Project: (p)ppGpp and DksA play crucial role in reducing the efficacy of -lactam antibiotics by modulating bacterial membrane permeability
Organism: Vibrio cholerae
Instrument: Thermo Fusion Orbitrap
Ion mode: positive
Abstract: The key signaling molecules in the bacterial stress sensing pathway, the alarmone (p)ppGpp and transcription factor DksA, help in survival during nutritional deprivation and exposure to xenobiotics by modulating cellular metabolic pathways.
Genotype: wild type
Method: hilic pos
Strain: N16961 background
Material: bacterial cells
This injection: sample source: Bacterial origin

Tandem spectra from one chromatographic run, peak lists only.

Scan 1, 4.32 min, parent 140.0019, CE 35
productMz = [69.034,55.630,57.175,60.944,73.704,52.312,63.803,63.233,75.191,70.731]
RelativeIntensity = [100,89,85,81,79,79,77,77,74,70]

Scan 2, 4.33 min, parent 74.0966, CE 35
productMz = [74.097,68.665,54.584,50.626,58.254,58.167,51.310,50.243,56.383]
RelativeIntensity = [100,2,2,2,2,2,2,2,2]

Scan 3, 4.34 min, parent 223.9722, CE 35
productMz = [163.522,50.759,104.190,200.086,55.852,129.510,76.396,68.192,62.837,50.425]
RelativeIntensity = [100,99,99,98,96,92,91,91,88,87]

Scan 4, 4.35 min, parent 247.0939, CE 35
productMz = [136.062,112.896,114.893,247.095,149.990,88.941,56.997]
RelativeIntensity = [100,44,19,18,10,6,6]

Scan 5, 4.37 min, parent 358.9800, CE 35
productMz = [116.053,358.982,88.022,229.974,276.083,59.991,177.826,81.070,112.896,69.079]
RelativeIntensity = [100,70,67,25,16,14,13,10,9,9]

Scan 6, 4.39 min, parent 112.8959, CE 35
productMz = [112.896,78.027]
RelativeIntensity = [100,14]

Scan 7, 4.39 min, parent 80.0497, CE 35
productMz = [80.050,53.039]
RelativeIntensity = [100,8]

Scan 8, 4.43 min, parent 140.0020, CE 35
productMz = [69.034,64.178,51.990,117.979,77.616]
RelativeIntensity = [100,52,50,47,44]

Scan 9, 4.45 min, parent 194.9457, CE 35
productMz = [173.547,135.044,187.472,52.646,67.730,78.349,52.618,55.865]
RelativeIntensity = [100,49,33,29,29,28,27,25]

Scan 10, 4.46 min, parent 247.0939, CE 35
productMz = [136.062,112.896,114.893,247.095,68.004,101.057,222.825,164.009,71.104,78.056]
RelativeIntensity = [100,32,16,12,6,5,5,5,5,5]

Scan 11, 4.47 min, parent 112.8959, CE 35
productMz = [112.896,81.065]
RelativeIntensity = [100,20]

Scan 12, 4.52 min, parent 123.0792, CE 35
productMz = [80.050,82.053,71.974]
RelativeIntensity = [100,39,12]

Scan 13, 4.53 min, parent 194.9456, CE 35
productMz = [135.044,154.016,60.053,52.984]
RelativeIntensity = [100,61,60,52]

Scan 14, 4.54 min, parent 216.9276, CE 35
productMz = [53.355,77.096,79.898,90.308,51.749]
RelativeIntensity = [100,98,86,85,84]

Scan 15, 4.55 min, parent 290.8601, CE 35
productMz = [216.928,57.034,115.076,91.994]
RelativeIntensity = [100,85,56,35]

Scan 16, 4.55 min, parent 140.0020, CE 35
productMz = [69.034,70.925,95.137,130.667,53.406,51.377]
RelativeIntensity = [100,83,75,68,65,62]

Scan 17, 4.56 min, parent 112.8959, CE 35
productMz = [112.896,84.081]
RelativeIntensity = [100,14]

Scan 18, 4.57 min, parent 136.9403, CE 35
productMz = [119.036,81.070,94.040,128.962,76.948]
RelativeIntensity = [100,63,35,28,26]

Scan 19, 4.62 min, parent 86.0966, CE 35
productMz = [86.097,79.944]
RelativeIntensity = [100,31]

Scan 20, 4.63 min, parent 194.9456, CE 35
productMz = [71.952,135.045,55.969,107.049]
RelativeIntensity = [100,100,85,72]

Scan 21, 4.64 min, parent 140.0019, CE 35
productMz = [65.037,95.403,87.853,106.137,113.723,69.034,55.804,67.208]
RelativeIntensity = [100,90,81,81,80,79,77,71]

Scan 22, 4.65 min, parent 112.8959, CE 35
productMz = [112.896,95.024,81.999,69.960,84.081]
RelativeIntensity = [100,23,17,16,15]

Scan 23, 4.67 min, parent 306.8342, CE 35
productMz = [232.902,112.896,149.980,61.039,149.998,209.828,69.031,204.833,270.200,183.104]
RelativeIntensity = [100,62,42,41,39,37,37,36,34,34]

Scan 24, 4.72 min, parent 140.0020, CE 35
productMz = [69.034,64.996,63.987,59.962]
RelativeIntensity = [100,69,61,52]

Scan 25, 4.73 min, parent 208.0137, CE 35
productMz = [120.081,121.085,166.087,142.858]
RelativeIntensity = [100,37,17,12]

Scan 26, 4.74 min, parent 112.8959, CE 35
productMz = [112.896,54.931,56.986,74.961]
RelativeIntensity = [100,14,14,13]

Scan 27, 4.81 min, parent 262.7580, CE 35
productMz = [112.896,114.894,59.049,211.183,236.006,194.893,206.764,120.965,90.069,62.043]
RelativeIntensity = [100,53,21,7,7,7,6,6,6,6]

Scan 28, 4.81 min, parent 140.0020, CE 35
productMz = [69.034,85.884,63.028,108.989]
RelativeIntensity = [100,40,33,31]

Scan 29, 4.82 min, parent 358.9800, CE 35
productMz = [116.053,358.981,88.022,229.974,276.084,59.991,196.836,84.081,146.055,334.729]
RelativeIntensity = [100,74,50,26,17,15,12,10,10,9]

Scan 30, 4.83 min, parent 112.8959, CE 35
productMz = [112.896,55.961,79.984]
RelativeIntensity = [100,19,16]
